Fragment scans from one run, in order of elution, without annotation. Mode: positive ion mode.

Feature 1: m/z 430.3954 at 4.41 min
193.0212 | 33; 234.0743 | 52; 267.0880 | 60; 394.2607 | 25; 398.1503 | 100; 398.3289 | 42; 411.2878 | 44; 412.2526 | 95; 413.3145 | 42; 414.2613 | 35

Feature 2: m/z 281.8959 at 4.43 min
128.1252 | 21; 137.1234 | 15; 163.0843 | 17; 177.1112 | 26; 179.9885 | 100; 182.0226 | 15; 247.1848 | 99; 262.0758 | 44; 263.0238 | 34; 265.2425 | 60

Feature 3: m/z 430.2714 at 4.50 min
147.0910 | 32; 234.1232 | 20; 267.1081 | 13; 398.2195 | 14; 410.1959 | 11; 411.1944 | 28; 412.1919 | 42; 413.1339 | 42; 414.2878 | 11; 428.2829 | 100

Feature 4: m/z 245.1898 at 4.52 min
120.0989 | 100; 136.0843 | 8; 143.1122 | 8; 185.0532 | 7; 187.0814 | 9; 198.0420 | 9; 215.0456 | 10; 217.0582 | 35; 226.0217 | 11; 242.9905 | 7

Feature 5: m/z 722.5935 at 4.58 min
396.3088 | 5; 414.3054 | 30; 415.2746 | 10; 576.3098 | 100; 577.2642 | 37; 578.2941 | 7

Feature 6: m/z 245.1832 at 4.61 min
120.0599 | 100; 160.9843 | 25; 183.0245 | 77; 197.0126 | 87; 200.0945 | 32; 215.1262 | 75; 216.9946 | 73; 225.0906 | 89; 226.0442 | 75; 226.9989 | 44

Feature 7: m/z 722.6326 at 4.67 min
372.0250 | 8; 396.2269 | 5; 414.2841 | 38; 415.2964 | 12; 576.2953 | 100; 577.2783 | 31; 704.3226 | 7; 705.3686 | 4

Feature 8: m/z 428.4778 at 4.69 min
207.1016 | 14; 315.0558 | 14; 368.1637 | 11; 392.2966 | 13; 409.1288 | 33; 410.1790 | 55; 411.1271 | 27; 412.2442 | 52; 413.2328 | 100; 426.2503 | 21

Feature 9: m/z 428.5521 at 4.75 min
147.0598 | 17; 206.1241 | 18; 285.1241 | 15; 409.1036 | 38; 410.2672 | 100; 411.0497 | 26; 411.2451 | 17; 412.2380 | 53; 413.2778 | 62; 419.8343 | 16

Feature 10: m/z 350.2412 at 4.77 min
220.0523 | 12; 229.0843 | 22; 237.0769 | 100; 238.0991 | 15; 272.0190 | 25; 313.0988 | 6; 330.0813 | 6; 331.0732 | 39; 332.0818 | 15; 333.2077 | 13

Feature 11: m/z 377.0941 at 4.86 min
243.0375 | 14; 244.0615 | 7; 256.0672 | 20; 257.0596 | 46; 258.0477 | 11; 341.1300 | 5; 357.0850 | 8; 358.0818 | 6; 360.0699 | 100; 361.0416 | 13

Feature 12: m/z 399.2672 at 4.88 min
147.0295 | 56; 336.1299 | 26; 338.0428 | 25; 362.1261 | 23; 367.0165 | 35; 379.2080 | 55; 380.0382 | 90; 381.1918 | 100; 382.0803 | 69; 383.1160 | 31

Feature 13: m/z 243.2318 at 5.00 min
169.1156 | 7; 172.0190 | 100; 174.0492 | 10; 174.9279 | 9; 193.0339 | 9; 200.0361 | 45; 207.0529 | 14; 215.8119 | 7; 216.0103 | 29; 218.2018 | 18

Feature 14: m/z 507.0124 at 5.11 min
265.0074 | 100; 266.0260 | 10; 331.0923 | 5; 342.9189 | 5; 381.1846 | 5; 470.1129 | 5; 487.1270 | 8; 488.0611 | 12; 489.0670 | 18; 490.1739 | 11

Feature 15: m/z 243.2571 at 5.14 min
149.1000 | 41; 168.0450 | 53; 183.1307 | 34; 186.0285 | 100; 197.0927 | 37; 205.9747 | 93; 215.9760 | 46; 223.0273 | 55; 224.0599 | 30; 225.0575 | 36

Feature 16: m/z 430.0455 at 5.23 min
145.0474 | 20; 172.9951 | 12; 225.1284 | 16; 398.2011 | 13; 400.3369 | 24; 410.2095 | 98; 411.2509 | 24; 412.2544 | 93; 413.1824 | 32; 428.2314 | 100

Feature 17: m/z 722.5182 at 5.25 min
412.3075 | 12; 414.3017 | 14; 574.2783 | 21; 575.2588 | 19; 576.3345 | 29; 577.3304 | 16; 704.3485 | 80; 705.3173 | 37; 706.3146 | 47; 720.3231 | 100

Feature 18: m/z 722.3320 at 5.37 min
394.2612 | 8; 412.3120 | 22; 413.3048 | 8; 414.3109 | 27; 574.3307 | 40; 575.3257 | 19; 576.3285 | 83; 577.3193 | 29; 704.4133 | 9; 720.3475 | 100

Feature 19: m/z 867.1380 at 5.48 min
412.2735 | 29; 413.2961 | 10; 414.2586 | 14; 574.3312 | 5; 720.3655 | 100; 721.3447 | 51; 722.3886 | 62; 723.3911 | 12; 850.3736 | 4

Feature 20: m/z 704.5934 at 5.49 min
364.2890 | 6; 378.3340 | 8; 379.1851 | 7; 396.2622 | 35; 397.3961 | 5; 558.2736 | 100; 559.2778 | 31; 559.4341 | 6; 560.1460 | 4

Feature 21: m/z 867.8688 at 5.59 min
378.2688 | 6; 414.2769 | 24; 415.2903 | 10; 722.3705 | 100; 723.3318 | 45; 850.4554 | 10

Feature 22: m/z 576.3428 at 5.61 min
253.1154 | 7; 378.2139 | 8; 380.3245 | 10; 398.3138 | 21; 414.3142 | 100; 415.3254 | 39; 416.2863 | 8; 557.1538 | 10; 558.2842 | 23; 559.3199 | 18

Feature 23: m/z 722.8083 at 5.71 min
378.2898 | 60; 379.2545 | 12; 396.2866 | 25; 414.3154 | 44; 576.3129 | 100; 577.2733 | 44; 578.2401 | 11; 704.3533 | 78; 705.3256 | 34; 720.2850 | 12

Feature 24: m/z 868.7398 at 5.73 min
378.2920 | 8; 414.3538 | 28; 415.2953 | 8; 416.2855 | 9; 722.3889 | 100; 723.4080 | 40; 724.3804 | 55; 850.4088 | 30; 851.4323 | 14; 866.4267 | 21

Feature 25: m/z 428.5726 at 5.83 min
260.1402 | 19; 265.0538 | 8; 283.1088 | 7; 382.2710 | 14; 383.2624 | 11; 384.1810 | 10; 394.1936 | 9; 410.2661 | 100; 411.2169 | 25; 413.2605 | 18

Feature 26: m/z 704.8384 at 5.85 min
364.2586 | 100; 365.2553 | 25; 378.3044 | 18; 379.3092 | 51; 380.3027 | 48; 396.2865 | 30; 398.2731 | 17; 558.3154 | 74; 559.2969 | 25; 560.2740 | 33

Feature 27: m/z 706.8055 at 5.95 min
380.2634 | 6; 398.2872 | 32; 399.2837 | 10; 560.3177 | 100; 561.2757 | 37; 562.2784 | 7

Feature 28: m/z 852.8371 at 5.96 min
398.2571 | 26; 399.2603 | 8; 706.3594 | 100; 707.3624 | 47; 708.4184 | 6

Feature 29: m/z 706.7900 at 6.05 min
380.3236 | 5; 398.3090 | 31; 399.3098 | 8; 560.3181 | 100; 561.2956 | 41; 562.3298 | 8; 704.3698 | 22

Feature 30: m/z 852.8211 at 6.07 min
398.3104 | 16; 399.2676 | 5; 706.3646 | 100; 707.3480 | 46; 708.3538 | 10

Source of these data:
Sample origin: Fungi
Mass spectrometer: amaZon X
Preparation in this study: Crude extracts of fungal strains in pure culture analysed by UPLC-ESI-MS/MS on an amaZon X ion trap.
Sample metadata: setting: root endosphere isolate; material: crude extract of pure fungal culture; method: UPLC-ESI-MS/MS, amaZon X
Data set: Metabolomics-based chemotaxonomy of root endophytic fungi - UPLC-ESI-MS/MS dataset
